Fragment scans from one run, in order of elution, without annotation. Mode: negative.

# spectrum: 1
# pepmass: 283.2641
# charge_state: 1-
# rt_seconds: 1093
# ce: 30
m/z	I(rel)
201.0256	1
283.2641	100
//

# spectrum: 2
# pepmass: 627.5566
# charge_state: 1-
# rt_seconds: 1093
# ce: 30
m/z	I(rel)
133.9477	91
194.9909	93
213.7915	93
260.2222	100
318.8053	99
//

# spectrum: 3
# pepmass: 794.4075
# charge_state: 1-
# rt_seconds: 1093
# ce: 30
m/z	I(rel)
141.0172	100
274.2805	30
469.3069	25
744.8002	28
//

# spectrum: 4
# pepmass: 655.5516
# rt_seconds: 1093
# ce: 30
m/z	I(rel)
70.1272	95
108.1321	71
284.7890	86
320.5839	100
609.6000	100
//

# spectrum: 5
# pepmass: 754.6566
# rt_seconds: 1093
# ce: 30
m/z	I(rel)
87.0086	37
103.0405	36
126.0348	36
145.0506	44
251.9529	32
283.2648	100
623.1936	38
754.6573	46
//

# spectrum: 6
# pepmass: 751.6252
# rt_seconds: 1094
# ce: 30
m/z	I(rel)
579.5709	8
691.6252	22
709.6349	100
710.6384	14
//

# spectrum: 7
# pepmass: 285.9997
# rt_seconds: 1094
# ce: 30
m/z	I(rel)
59.0139	100
87.0087	26
136.9694	24
228.2687	23
//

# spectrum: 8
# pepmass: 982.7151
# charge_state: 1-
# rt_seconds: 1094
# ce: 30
m/z	I(rel)
141.0177	100
143.8723	24
195.6060	23
623.2513	29
//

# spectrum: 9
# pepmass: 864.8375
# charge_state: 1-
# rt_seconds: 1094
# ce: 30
m/z	I(rel)
255.2325	100
305.2499	17
364.3538	16
608.5974	24
809.9644	15
//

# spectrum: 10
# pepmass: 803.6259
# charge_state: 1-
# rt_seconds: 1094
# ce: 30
m/z	I(rel)
281.2499	75
282.2536	100
283.2563	70
304.7910	23
339.3295	26
340.3329	27
341.3341	24
381.1464	21
//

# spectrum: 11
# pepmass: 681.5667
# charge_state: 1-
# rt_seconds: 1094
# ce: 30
m/z	I(rel)
223.2065	7
249.2222	6
353.3599	6
378.3739	17
379.3772	23
589.5763	6
591.5913	11
620.5989	9
621.6019	100
622.6031	7
//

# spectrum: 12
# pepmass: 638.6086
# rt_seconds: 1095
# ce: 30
m/z	I(rel)
70.9573	6
254.2508	4
286.2756	8
323.3317	5
337.3498	3
369.3392	3
394.3674	6
606.5861	2
620.6006	6
638.6138	100
//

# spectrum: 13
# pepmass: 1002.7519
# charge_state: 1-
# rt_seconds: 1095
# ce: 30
m/z	I(rel)
255.2343	11
257.2288	17
272.8348	7
283.2637	47
301.2173	100
302.2209	8
434.2729	8
490.3068	6
718.5367	7
1002.7454	58
//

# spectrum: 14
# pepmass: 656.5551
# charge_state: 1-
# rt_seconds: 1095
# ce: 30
m/z	I(rel)
112.1013	86
137.9731	100
154.8056	98
622.3023	94
//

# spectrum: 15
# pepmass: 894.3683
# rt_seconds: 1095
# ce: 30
m/z	I(rel)
100.9335	100
158.9762	47
235.1745	13
243.1253	14
283.2625	32
337.7971	13
354.7621	13
843.6987	14
844.7075	19
//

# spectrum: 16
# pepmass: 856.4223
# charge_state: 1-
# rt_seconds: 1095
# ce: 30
m/z	I(rel)
100.8523	11
100.9334	10
121.0293	100
173.0461	10
197.8611	11
//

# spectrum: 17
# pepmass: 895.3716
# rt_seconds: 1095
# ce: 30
m/z	I(rel)
100.9342	64
243.0892	86
243.1242	100
243.1579	50
541.5938	33
613.5402	34
//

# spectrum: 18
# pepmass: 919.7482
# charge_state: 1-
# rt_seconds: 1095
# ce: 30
m/z	I(rel)
168.0429	36
843.7089	6
844.7038	11
845.7066	100
845.9022	6
846.7031	15
//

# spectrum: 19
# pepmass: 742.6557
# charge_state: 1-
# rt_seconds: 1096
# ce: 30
m/z	I(rel)
89.0247	15
91.0034	46
121.0293	100
281.2498	12
293.0986	5
397.3685	7
440.4156	7
650.6089	20
682.6332	55
683.6387	12
//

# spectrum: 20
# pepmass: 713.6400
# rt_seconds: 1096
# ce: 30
m/z	I(rel)
410.3976	7
411.4023	7
422.3995	4
423.4044	8
651.6119	8
652.6166	15
653.6221	100
654.6263	6
//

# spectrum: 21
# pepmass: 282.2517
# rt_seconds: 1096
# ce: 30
m/z	I(rel)
282.2517	100
//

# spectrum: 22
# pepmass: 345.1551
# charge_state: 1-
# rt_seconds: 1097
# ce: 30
m/z	I(rel)
59.0140	100
108.1025	36
205.1691	39
345.1576	61
//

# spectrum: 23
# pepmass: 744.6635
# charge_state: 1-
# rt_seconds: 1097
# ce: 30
m/z	I(rel)
92.9751	100
94.9810	48
277.2180	46
303.2329	80
349.0600	38
500.7816	38
//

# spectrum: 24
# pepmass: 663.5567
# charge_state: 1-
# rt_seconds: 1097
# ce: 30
m/z	I(rel)
90.1261	98
129.9568	100
338.7227	87
386.1144	93
550.4773	94
//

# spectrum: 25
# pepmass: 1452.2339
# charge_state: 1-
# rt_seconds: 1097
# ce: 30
m/z	I(rel)
162.0929	9
281.2482	100
281.2803	10
339.3294	30
523.4122	9
800.6194	27
//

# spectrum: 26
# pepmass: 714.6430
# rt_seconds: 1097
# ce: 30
m/z	I(rel)
253.2186	7
254.2214	6
410.3976	9
411.4048	14
412.4091	6
423.4026	7
424.4059	7
652.6185	12
653.6227	20
654.6264	100
//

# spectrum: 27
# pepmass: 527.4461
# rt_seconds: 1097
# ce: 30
m/z	I(rel)
68.9318	9
95.6672	9
100.2501	10
110.2945	9
159.6972	9
527.4486	100
//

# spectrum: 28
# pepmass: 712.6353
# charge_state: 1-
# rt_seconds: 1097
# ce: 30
m/z	I(rel)
253.2175	6
368.3603	5
410.3983	9
411.4031	10
422.3998	5
423.4049	7
651.6121	8
652.6182	27
653.6223	100
//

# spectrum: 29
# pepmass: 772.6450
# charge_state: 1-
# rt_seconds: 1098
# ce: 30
m/z	I(rel)
121.0294	100
408.3847	5
650.6095	74
651.6141	11
//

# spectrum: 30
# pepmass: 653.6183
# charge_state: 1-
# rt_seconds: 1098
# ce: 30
m/z	I(rel)
253.2159	6
368.3604	4
409.3889	6
410.3960	10
411.4008	11
422.3998	4
423.4035	7
605.5978	6
635.6098	5
653.6201	100
//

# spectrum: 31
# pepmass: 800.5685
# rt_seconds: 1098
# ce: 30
m/z	I(rel)
148.9524	100
281.2485	46
295.2644	16
325.3113	5
339.3276	16
//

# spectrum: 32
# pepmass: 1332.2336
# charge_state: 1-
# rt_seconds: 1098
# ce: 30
m/z	I(rel)
179.7843	6
249.1511	6
323.1478	5
417.6708	5
499.8040	5
621.6021	6
650.6106	100
651.6118	96
652.6224	7
824.4222	7
//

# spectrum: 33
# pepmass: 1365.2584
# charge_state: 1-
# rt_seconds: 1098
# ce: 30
m/z	I(rel)
650.6090	58
651.6126	100
652.6162	73
653.6203	33
//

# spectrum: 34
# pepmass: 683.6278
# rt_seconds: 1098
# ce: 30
m/z	I(rel)
96.8708	6
379.3779	18
380.3800	12
381.3859	9
397.3788	7
398.3714	13
440.4123	9
453.4173	6
622.6034	23
623.6085	100
//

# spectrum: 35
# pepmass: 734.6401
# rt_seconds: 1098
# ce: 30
m/z	I(rel)
83.0249	100
112.9856	24
//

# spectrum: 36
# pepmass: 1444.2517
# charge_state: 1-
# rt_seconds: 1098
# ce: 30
m/z	I(rel)
167.6029	93
237.3385	100
975.8218	89
//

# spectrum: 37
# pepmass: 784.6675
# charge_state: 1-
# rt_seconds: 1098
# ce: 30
m/z	I(rel)
114.5123	18
131.0352	40
133.0504	100
673.9866	18
//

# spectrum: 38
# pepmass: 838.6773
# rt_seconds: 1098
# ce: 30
m/z	I(rel)
143.0712	100
187.0614	23
187.0978	15
187.1352	6
549.6856	6
666.5226	6
778.4981	18
//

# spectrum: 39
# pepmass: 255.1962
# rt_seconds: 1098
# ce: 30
m/z	I(rel)
255.1990	5
255.2327	100
//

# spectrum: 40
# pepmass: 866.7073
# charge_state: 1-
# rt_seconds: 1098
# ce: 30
m/z	I(rel)
171.1029	13
215.0554	8
215.0653	8
215.0924	100
338.3582	5
382.7391	8
650.6093	18
729.3894	6
//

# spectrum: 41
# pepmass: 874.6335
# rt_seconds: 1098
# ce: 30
m/z	I(rel)
133.4942	10
141.0170	100
168.0427	16
218.3102	11
325.4309	10
801.6899	51
//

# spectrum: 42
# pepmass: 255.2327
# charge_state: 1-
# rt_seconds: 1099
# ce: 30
m/z	I(rel)
98.8825	1
255.2327	100
//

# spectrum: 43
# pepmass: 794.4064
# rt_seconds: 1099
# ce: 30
m/z	I(rel)
141.0168	100
142.0203	12
143.0343	14
173.0461	4
650.6118	4
776.4930	5
//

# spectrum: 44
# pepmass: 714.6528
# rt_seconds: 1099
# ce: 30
m/z	I(rel)
253.2181	6
410.3985	5
411.4022	12
412.4074	10
423.4044	7
424.4076	9
618.6133	5
652.6230	11
653.6266	17
654.6274	100
//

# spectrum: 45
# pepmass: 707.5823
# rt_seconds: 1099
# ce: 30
m/z	I(rel)
128.3052	100
//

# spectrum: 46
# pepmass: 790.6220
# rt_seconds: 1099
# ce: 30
m/z	I(rel)
96.9601	9
139.0071	100
218.9255	7
772.4881	11
//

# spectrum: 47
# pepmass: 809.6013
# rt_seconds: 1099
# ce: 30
m/z	I(rel)
97.0660	5
98.9391	8
100.9335	100
156.9814	6
157.0501	8
158.9754	72
//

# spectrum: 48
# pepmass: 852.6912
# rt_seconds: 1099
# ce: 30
m/z	I(rel)
126.0210	13
201.0772	100
201.1136	16
279.2339	37
//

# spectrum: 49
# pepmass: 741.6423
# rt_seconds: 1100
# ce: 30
m/z	I(rel)
89.0241	9
121.0294	8
397.3687	14
440.4122	7
452.4113	7
682.6356	100
//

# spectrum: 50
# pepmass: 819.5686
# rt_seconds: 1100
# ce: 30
m/z	I(rel)
105.9990	9
125.0615	12
143.9076	10
669.5099	15
687.5229	15
699.5291	14
729.5386	27
759.5469	100
760.5547	28
//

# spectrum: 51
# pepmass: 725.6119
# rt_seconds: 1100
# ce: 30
m/z	I(rel)
77.1603	84
82.6705	83
85.3636	77
266.6284	69
424.3795	100
603.8969	76
650.6121	93
//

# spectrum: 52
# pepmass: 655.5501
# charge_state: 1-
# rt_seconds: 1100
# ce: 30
m/z	I(rel)
125.5736	89
159.3241	100
//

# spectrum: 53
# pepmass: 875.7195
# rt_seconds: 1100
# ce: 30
m/z	I(rel)
141.0165	23
168.0432	20
462.2025	4
733.9617	4
789.8489	4
801.6849	100
802.6837	15
//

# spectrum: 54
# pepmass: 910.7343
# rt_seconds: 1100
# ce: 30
m/z	I(rel)
192.0106	8
233.8039	9
259.0849	16
259.1185	100
435.5073	11
560.4591	8
//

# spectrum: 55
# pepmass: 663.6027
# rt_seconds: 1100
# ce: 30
m/z	I(rel)
71.0238	81
147.1750	85
153.1120	83
158.9764	100
218.8407	85
220.8225	86
407.4685	95
521.4642	82
552.8093	90
604.8663	92
//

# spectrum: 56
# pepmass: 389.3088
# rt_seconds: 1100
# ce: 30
m/z	I(rel)
59.0138	100
//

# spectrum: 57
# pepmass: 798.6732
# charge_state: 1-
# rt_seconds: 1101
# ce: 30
m/z	I(rel)
87.0087	73
112.9861	75
145.0512	100
146.0550	29
288.2958	23
314.9671	22
780.5010	25
//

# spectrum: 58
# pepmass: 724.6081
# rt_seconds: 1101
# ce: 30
m/z	I(rel)
81.8799	48
174.8919	50
216.0545	58
585.5842	54
664.6274	100
//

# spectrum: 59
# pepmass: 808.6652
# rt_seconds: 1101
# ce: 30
m/z	I(rel)
98.9391	100
113.0613	37
156.9806	75
157.0504	95
224.0341	12
521.2009	15
//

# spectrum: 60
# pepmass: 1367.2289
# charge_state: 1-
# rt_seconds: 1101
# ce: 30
m/z	I(rel)
144.0429	25
198.9064	27
228.2780	26
682.6356	100
683.6425	82
//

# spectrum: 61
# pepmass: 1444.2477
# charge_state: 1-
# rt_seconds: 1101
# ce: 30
m/z	I(rel)
171.2290	100
173.8516	86
253.0899	88
339.5399	89
452.2361	82
//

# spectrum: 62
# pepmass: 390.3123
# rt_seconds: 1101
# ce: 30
m/z	I(rel)
51.6866	13
59.0139	100
143.8420	13
173.2531	13
204.5601	14
269.6963	12
//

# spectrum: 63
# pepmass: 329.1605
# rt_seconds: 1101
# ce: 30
m/z	I(rel)
59.0140	100
114.9983	29
150.8452	25
178.0972	31
207.1412	27
329.1629	84
//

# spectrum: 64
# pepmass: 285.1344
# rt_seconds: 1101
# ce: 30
m/z	I(rel)
59.0138	100
87.0090	67
121.0298	55
187.0990	44
228.2800	45
//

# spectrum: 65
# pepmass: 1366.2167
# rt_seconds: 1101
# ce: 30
m/z	I(rel)
283.4210	14
474.5020	12
557.6656	14
682.6386	100
//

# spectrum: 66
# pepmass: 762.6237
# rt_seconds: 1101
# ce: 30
m/z	I(rel)
86.5649	100
126.6049	92
141.0176	98
180.1470	80
417.6426	80
661.4145	86
//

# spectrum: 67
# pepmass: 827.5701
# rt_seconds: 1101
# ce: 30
m/z	I(rel)
141.0165	36
145.0512	53
175.0625	21
307.2633	100
308.2696	70
339.3252	34
340.3294	23
483.3159	27
//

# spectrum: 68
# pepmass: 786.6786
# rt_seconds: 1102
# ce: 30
m/z	I(rel)
83.1198	84
281.2451	89
378.8329	73
682.6341	100
709.6929	92
//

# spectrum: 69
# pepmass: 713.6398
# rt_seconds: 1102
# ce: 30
m/z	I(rel)
253.2183	8
410.3990	11
411.4027	13
422.4018	7
423.4004	9
605.5974	5
651.6129	8
652.6164	14
653.6231	100
654.6267	8
//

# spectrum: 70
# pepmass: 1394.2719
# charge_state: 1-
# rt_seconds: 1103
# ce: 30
m/z	I(rel)
239.9863	43
282.7568	52
294.1763	49
374.9486	46
576.9376	49
682.6338	100
1212.8424	50
//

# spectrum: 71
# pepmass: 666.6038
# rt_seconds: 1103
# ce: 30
m/z	I(rel)
382.3722	42
424.3817	99
576.5731	87
606.5831	100
666.6136	76
//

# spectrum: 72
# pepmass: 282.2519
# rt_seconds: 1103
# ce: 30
m/z	I(rel)
59.0140	10
158.9458	8
201.0271	9
282.2517	100
//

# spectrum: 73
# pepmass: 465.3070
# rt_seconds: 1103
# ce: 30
m/z	I(rel)
59.0138	100
87.0089	16
177.7826	12
405.2892	32
//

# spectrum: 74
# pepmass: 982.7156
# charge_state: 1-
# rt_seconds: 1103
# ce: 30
m/z	I(rel)
113.0245	6
141.0167	100
259.1319	5
425.6589	5
660.6332	20
678.6392	12
682.6467	6
840.6965	49
841.6934	7
862.6752	25
//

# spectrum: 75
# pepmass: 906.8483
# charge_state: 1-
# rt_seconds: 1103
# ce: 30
m/z	I(rel)
141.0173	100
168.1493	21
189.7946	19
200.8976	24
514.9229	26
650.6112	93
832.6924	44
886.7620	24
//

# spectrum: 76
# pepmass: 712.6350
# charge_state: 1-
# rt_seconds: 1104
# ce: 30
m/z	I(rel)
173.9457	6
329.9849	5
367.3640	6
388.9978	6
411.4037	10
423.4046	10
652.6207	21
653.6232	100
654.6268	6
//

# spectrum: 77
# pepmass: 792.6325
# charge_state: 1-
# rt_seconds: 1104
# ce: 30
m/z	I(rel)
110.0859	10
141.0165	100
316.9139	10
361.9725	11
535.0141	11
//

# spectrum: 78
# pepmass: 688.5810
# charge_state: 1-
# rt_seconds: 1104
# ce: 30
m/z	I(rel)
158.9758	92
180.0981	77
245.0697	100
324.1868	93
460.3640	100
//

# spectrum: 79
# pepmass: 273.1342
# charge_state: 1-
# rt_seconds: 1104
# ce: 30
m/z	I(rel)
59.0139	92
60.8973	28
87.0089	64
213.0777	100
273.1321	66
//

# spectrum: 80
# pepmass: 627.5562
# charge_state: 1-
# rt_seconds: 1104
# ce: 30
m/z	I(rel)
66.2984	92
72.7983	84
98.7074	100
125.5627	86
130.7503	82
162.2051	80
179.3482	73
450.2541	89
477.6411	86
//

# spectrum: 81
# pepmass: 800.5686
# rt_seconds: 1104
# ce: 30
m/z	I(rel)
140.0122	8
148.9531	9
196.0394	6
267.2330	100
281.2486	39
295.2643	96
325.3118	36
339.3291	9
353.3421	29
550.3841	6
//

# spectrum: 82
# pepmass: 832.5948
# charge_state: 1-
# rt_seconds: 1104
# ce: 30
m/z	I(rel)
148.9523	100
204.0999	11
452.7908	11
497.8382	12
582.3087	11
//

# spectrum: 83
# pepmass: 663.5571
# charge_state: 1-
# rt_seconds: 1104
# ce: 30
m/z	I(rel)
75.4245	83
114.0316	91
151.7499	97
254.6747	100
//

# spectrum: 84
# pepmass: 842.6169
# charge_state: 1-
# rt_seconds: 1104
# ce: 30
m/z	I(rel)
100.9334	100
101.9340	33
158.9760	55
159.9768	27
168.0435	35
//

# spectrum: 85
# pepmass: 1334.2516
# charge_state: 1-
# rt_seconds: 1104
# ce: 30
m/z	I(rel)
215.2185	82
330.4805	86
400.8242	100
470.6369	100
1084.3778	83
//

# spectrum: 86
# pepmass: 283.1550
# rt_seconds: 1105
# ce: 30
m/z	I(rel)
59.0137	100
//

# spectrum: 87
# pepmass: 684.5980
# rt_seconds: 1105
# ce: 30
m/z	I(rel)
76.0719	51
352.3672	53
397.3673	43
398.3699	100
399.3754	80
440.4119	38
441.4155	78
442.4198	64
453.4141	37
454.4163	48
//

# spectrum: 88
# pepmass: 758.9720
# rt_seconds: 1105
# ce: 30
m/z	I(rel)
152.9963	18
275.2038	7
277.2176	35
278.2216	7
295.2652	8
303.2332	100
304.2371	20
305.2494	12
439.2257	10
682.6363	9
//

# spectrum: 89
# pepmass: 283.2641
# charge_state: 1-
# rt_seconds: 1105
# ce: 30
m/z	I(rel)
201.0257	1
283.2642	100
//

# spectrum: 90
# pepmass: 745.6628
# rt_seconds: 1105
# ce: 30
m/z	I(rel)
125.8291	37
268.2722	37
277.2167	57
303.2331	46
685.6490	100
//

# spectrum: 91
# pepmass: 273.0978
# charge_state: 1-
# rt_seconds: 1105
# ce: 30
m/z	I(rel)
59.0140	100
87.0088	81
97.0653	37
114.1456	36
119.1297	30
168.0325	38
213.0771	96
273.1010	84
//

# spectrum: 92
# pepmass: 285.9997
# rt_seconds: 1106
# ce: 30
m/z	I(rel)
59.0137	100
261.9507	15
//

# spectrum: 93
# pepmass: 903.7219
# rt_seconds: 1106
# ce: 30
m/z	I(rel)
168.0436	72
253.6776	33
829.6841	100
//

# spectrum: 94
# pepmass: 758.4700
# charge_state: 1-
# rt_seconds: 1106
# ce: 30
m/z	I(rel)
152.9966	19
275.2015	11
277.1828	7
277.2170	28
283.2642	7
284.2687	9
303.2333	100
303.2748	9
304.2367	16
305.2503	20
//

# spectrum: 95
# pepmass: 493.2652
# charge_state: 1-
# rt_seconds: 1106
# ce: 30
m/z	I(rel)
59.0136	98
61.9884	100
99.0453	89
239.7917	87
345.4282	87
//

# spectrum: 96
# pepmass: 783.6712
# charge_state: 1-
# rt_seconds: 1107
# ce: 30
m/z	I(rel)
100.9339	94
158.9753	100
163.9741	97
276.0052	81
305.2477	93
//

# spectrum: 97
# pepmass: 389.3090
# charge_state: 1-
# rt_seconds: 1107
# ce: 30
m/z	I(rel)
59.0138	100
//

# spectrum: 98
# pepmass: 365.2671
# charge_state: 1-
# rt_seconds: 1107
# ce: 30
m/z	I(rel)
52.9088	11
59.0139	16
281.2237	13
283.2636	100
365.2692	15
//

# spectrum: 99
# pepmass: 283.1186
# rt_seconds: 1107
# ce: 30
m/z	I(rel)
99.0452	100
//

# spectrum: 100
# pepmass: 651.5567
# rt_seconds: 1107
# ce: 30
m/z	I(rel)
254.2496	24
284.2621	22
337.3491	50
338.3520	37
408.3849	28
409.3853	45
425.3886	21
591.5850	46
603.5908	100
633.5992	39
//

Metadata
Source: Caenorhabditis elegans
Instrument: Thermo Orbitrap ID-X Tribrid
Material: whole worms (day 1 adults)
Medium: NGM plates with OP50, 51 mM NaCl
Time: day 1 adult
Genotype: wild type
Method: negative mode lipidomics, C18
Sample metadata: sample source: C.Elegans tissue
Data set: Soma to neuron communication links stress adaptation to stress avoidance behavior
